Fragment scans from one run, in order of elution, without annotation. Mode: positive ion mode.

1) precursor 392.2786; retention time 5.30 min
m/z 85.0271 | 21; 196.0246 | 8; 227.0746 | 8; 241.0409 | 8; 271.9415 | 8; 281.9309 | 8; 303.1864 | 8; 306.2375 | 10; 329.0196 | 11; 333.1942 | 13; 377.3270 | 10; 381.0274 | 8; 390.1790 | 8; 392.2749 | 100

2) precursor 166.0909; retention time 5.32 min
m/z 84.9593 | 8; 102.9631 | 17; 107.0585 | 11; 107.0868 | 12; 110.9789 | 13; 112.1229 | 8; 124.0844 | 100; 125.0905 | 10; 125.9835 | 21; 142.9631 | 11; 151.0046 | 11; 162.0088 | 16

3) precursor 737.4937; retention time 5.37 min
m/z 80.9428 | 6; 163.0304 | 6; 325.8212 | 6; 383.1913 | 6; 395.2034 | 5; 447.8327 | 5; 543.2088 | 9; 556.0720 | 6; 558.3312 | 8; 572.9963 | 5; 632.9673 | 5; 693.0762 | 5; 695.0502 | 13; 737.4976 | 100

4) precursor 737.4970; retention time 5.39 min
m/z 101.1067 | 2; 117.0916 | 2; 187.1404 | 2; 198.9443 | 2; 234.0707 | 2; 267.1252 | 2; 295.0182 | 2; 320.1136 | 2; 329.9482 | 2; 333.0823 | 2; 478.9220 | 2; 618.9946 | 2; 657.5374 | 2; 737.4949 | 100

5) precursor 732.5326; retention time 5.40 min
m/z 117.0879 | 40; 175.1334 | 20; 216.9776 | 21; 231.1547 | 31; 233.1836 | 27; 291.2142 | 36; 367.2727 | 22; 434.8792 | 28; 510.9310 | 21; 565.1669 | 23; 617.4386 | 24; 729.6496 | 27; 729.9125 | 25; 732.5390 | 100

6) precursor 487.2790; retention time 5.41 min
m/z 149.0589 | 58; 180.0157 | 40; 195.0974 | 38; 213.0211 | 57; 262.0800 | 58; 354.7845 | 50; 364.9087 | 43; 413.9713 | 50; 431.2085 | 100; 437.1781 | 62; 450.7535 | 45; 454.5374 | 47; 455.2226 | 42; 462.8395 | 42

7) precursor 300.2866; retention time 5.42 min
m/z 105.0283 | 6; 133.0998 | 7; 144.1022 | 6; 190.0142 | 7; 198.0006 | 7; 211.2043 | 6; 252.2642 | 7; 259.0407 | 7; 259.0998 | 7; 264.2312 | 7; 264.2594 | 11; 268.8838 | 7; 282.2760 | 100; 283.2752 | 21

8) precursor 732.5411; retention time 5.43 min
m/z 117.0885 | 40; 148.0431 | 30; 233.1652 | 60; 251.8495 | 28; 327.1254 | 27; 349.2505 | 30; 496.8060 | 29; 554.1804 | 29; 600.8467 | 34; 641.0153 | 40; 655.7001 | 31; 689.9578 | 52; 690.1461 | 35; 732.5400 | 100

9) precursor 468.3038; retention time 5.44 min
m/z 104.1070 | 21; 184.0713 | 72; 184.1458 | 6; 185.0753 | 14; 211.2145 | 6; 285.2382 | 15; 294.3125 | 10; 316.2539 | 5; 339.1702 | 7; 383.2188 | 6; 448.3248 | 6; 450.3058 | 7; 466.3385 | 11; 468.3042 | 100

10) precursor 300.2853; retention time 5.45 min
m/z 89.0563 | 8; 95.0874 | 7; 109.0974 | 8; 139.0708 | 8; 192.8940 | 7; 193.0250 | 7; 237.1030 | 7; 243.9014 | 7; 252.2724 | 16; 255.1254 | 8; 264.2425 | 7; 274.9607 | 7; 282.2729 | 100; 283.2877 | 12

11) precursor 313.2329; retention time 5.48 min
m/z 105.0310 | 27; 124.0468 | 4; 149.0344 | 7; 149.0581 | 100; 149.1200 | 3; 150.0587 | 6; 161.8999 | 3; 186.9955 | 3; 216.1118 | 4; 221.0253 | 4; 225.0907 | 4; 258.0565 | 4; 298.2371 | 3; 313.2332 | 45

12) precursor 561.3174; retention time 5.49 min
m/z 133.0689 | 7; 140.0419 | 7; 175.1379 | 8; 230.9392 | 9; 239.0107 | 7; 243.1630 | 9; 245.8864 | 7; 355.9246 | 7; 393.0457 | 7; 399.8503 | 11; 479.8798 | 7; 558.3368 | 8; 559.1212 | 9; 561.3171 | 100

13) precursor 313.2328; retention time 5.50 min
m/z 149.0584 | 100; 150.0598 | 7; 313.2312 | 59

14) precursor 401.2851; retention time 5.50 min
m/z 137.0551 | 8; 139.0536 | 9; 215.0202 | 10; 287.0890 | 10; 330.6582 | 8; 331.0578 | 8; 339.9435 | 8; 346.9851 | 10; 377.0186 | 9; 378.4212 | 10; 382.8092 | 9; 399.1864 | 10; 399.3064 | 27; 401.2826 | 100

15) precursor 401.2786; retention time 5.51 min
m/z 133.0432 | 7; 133.9277 | 9; 197.0708 | 7; 232.9232 | 9; 264.2732 | 9; 268.0041 | 7; 301.0677 | 8; 328.9962 | 7; 334.0729 | 8; 343.9210 | 8; 351.0664 | 7; 399.2416 | 9; 399.3065 | 50; 401.2843 | 100

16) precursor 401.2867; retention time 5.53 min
m/z 133.9691 | 4; 151.9546 | 5; 178.9759 | 4; 221.0047 | 4; 252.0759 | 7; 303.1314 | 4; 331.1723 | 5; 341.1941 | 4; 358.9232 | 5; 362.1863 | 4; 399.1099 | 4; 399.2652 | 6; 399.3002 | 19; 401.2857 | 100

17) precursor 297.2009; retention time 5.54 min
m/z 76.9960 | 9; 79.0574 | 8; 91.0505 | 8; 93.0194 | 8; 126.1036 | 13; 141.0182 | 8; 163.1440 | 9; 164.9832 | 10; 176.9862 | 8; 188.1136 | 9; 196.0723 | 8; 278.2037 | 9; 282.2805 | 17; 297.2001 | 100

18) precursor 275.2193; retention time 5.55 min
m/z 85.0982 | 21; 95.0821 | 11; 109.0980 | 14; 123.1166 | 13; 180.0798 | 8; 183.1726 | 93; 184.1736 | 21; 201.1798 | 9; 202.1877 | 9; 221.1185 | 6; 257.2108 | 100; 258.2170 | 7; 260.0946 | 6; 275.2195 | 7

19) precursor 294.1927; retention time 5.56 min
m/z 93.0192 | 10; 112.0272 | 37; 121.0305 | 9; 131.0014 | 14; 149.0057 | 6; 164.9299 | 7; 167.0242 | 13; 183.1688 | 20; 184.1801 | 8; 203.1115 | 96; 223.0480 | 10; 257.2090 | 13; 275.1520 | 16; 294.1912 | 100

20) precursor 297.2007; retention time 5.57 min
m/z 83.0415 | 4; 129.0866 | 4; 131.0851 | 3; 140.9937 | 3; 144.0996 | 4; 178.0413 | 3; 231.9928 | 3; 252.2782 | 4; 264.0023 | 3; 277.1391 | 3; 282.2744 | 12; 285.1713 | 3; 295.1751 | 4; 297.2021 | 100

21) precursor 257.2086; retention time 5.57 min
m/z 83.0200 | 9; 85.0244 | 11; 86.9885 | 9; 95.0846 | 13; 105.0418 | 7; 109.1018 | 14; 149.0191 | 8; 152.0445 | 10; 162.1111 | 12; 173.0869 | 8; 176.1143 | 9; 179.0908 | 8; 237.0867 | 7; 257.2077 | 100

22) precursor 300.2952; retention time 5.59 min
m/z 85.0993 | 8; 96.0684 | 10; 97.0979 | 8; 105.0297 | 12; 131.0811 | 8; 203.0040 | 7; 248.1376 | 11; 252.2661 | 21; 254.2770 | 7; 257.9850 | 7; 264.2654 | 12; 282.2796 | 100; 283.2880 | 16; 285.1915 | 7

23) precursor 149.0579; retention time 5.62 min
m/z 105.0324 | 13; 119.0032 | 9; 149.0579 | 100

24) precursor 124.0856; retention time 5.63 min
m/z 79.0511 | 3; 83.0643 | 2; 84.9616 | 3; 113.9613 | 3; 124.0852 | 100

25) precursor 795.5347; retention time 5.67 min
m/z 80.9469 | 3; 177.0848 | 4; 193.0758 | 3; 232.8701 | 3; 317.2182 | 3; 336.1071 | 3; 337.1009 | 8; 338.9796 | 4; 416.8360 | 3; 568.8271 | 4; 625.2030 | 6; 655.5618 | 4; 791.5719 | 5; 795.5405 | 100

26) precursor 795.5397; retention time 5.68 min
m/z 117.0863 | 4; 198.9772 | 4; 206.9749 | 5; 217.0159 | 4; 289.0867 | 4; 327.7891 | 5; 393.2231 | 3; 538.5234 | 7; 598.0183 | 4; 626.9955 | 5; 791.5808 | 5; 791.6252 | 9; 792.6043 | 4; 795.5360 | 100

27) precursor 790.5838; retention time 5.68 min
m/z 103.0750 | 39; 117.0593 | 39; 117.0906 | 49; 129.0554 | 55; 175.1360 | 100; 178.9608 | 49; 184.0696 | 95; 185.0447 | 45; 185.0719 | 41; 272.9450 | 41; 558.9083 | 41; 665.1696 | 41; 769.0626 | 41; 790.5801 | 73

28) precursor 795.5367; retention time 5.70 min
m/z 104.1015 | 4; 288.0373 | 4; 322.9705 | 4; 350.2669 | 3; 366.0457 | 4; 386.9377 | 4; 391.0798 | 4; 538.5100 | 6; 695.4938 | 5; 744.9144 | 4; 748.9259 | 4; 760.9905 | 4; 791.5753 | 3; 795.5426 | 100

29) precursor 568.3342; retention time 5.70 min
m/z 124.9988 | 14; 184.0035 | 7; 184.0724 | 100; 219.0294 | 6; 235.1084 | 5; 337.1039 | 7; 340.8769 | 6; 368.0606 | 6; 509.5320 | 5; 527.2271 | 5; 553.2826 | 6; 566.2653 | 7; 566.3188 | 11; 568.3344 | 26

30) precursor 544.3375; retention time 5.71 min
m/z 86.0950 | 6; 93.0679 | 5; 104.1059 | 3; 124.9994 | 11; 141.0909 | 4; 184.0707 | 100; 185.0750 | 4; 307.1620 | 4; 341.0165 | 4; 417.0826 | 4; 443.4704 | 5; 451.2018 | 4; 478.4989 | 4; 542.3087 | 7

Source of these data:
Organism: Homo sapiens
MS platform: impact
Preparation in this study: Dry fecal swabs extracted with ethanol-water (9:1), internal standards sulfamethizole and sulfachloropyridazine; C18 reverse-phase UHPLC, Bruker Maxis Impact HD, ESI positive LC-MS/MS.
This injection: extract: ethanol-water (9:1); method: C18 reverse phase, ESI positive, Maxis Impact HD; time: day 18; material: feces; clinical group: healthy
Dataset: Malawi Legume Study
MassIVE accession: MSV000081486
